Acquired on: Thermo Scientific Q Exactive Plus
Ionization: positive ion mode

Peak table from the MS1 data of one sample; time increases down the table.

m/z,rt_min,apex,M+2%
244.079,0.82,1.9e6,-
126.055,0.82,1.9e6,-
337.160,0.82,1.9e6,-
178.071,0.82,1.5e6,-
96.044,0.82,1.5e6,-
255.145,0.82,1.5e6,-
363.068,0.82,1.4e6,-
212.568,0.82,8.5e5,-
288.107,0.82,6.9e5,-
280.138,0.83,3.5e6,-
333.165,0.83,2.8e6,-
82.065,0.83,2.6e6,-
425.175,0.83,2.5e6,-
442.191,0.83,2.2e6,-
277.103,0.83,1.5e6,-
150.077,0.83,1.3e6,-
361.171,0.83,1.2e6,-
218.113,0.83,1.1e6,-
342.139,0.83,8.8e5,-
202.107,0.83,8.0e5,-
158.117,0.83,5.2e5,-
231.134,0.84,4.0e6,-
91.054,0.84,4.0e6,-
245.149,0.84,3.9e6,-
81.045,0.84,3.8e6,-
268.103,0.84,3.5e6,-
233.113,0.84,3.5e6,-
403.170,0.84,3.5e6,-
173.139,0.84,3.5e6,-
206.102,0.84,3.0e6,-
266.123,0.84,2.9e6,-
128.070,0.84,2.8e6,-
226.107,0.84,2.8e6,-
158.081,0.84,2.7e6,-
220.118,0.84,2.7e6,-
254.124,0.84,2.5e6,-
212.102,0.84,2.5e6,-
188.128,0.84,2.5e6,-
188.115,0.84,2.4e6,-
321.165,0.84,2.3e6,-
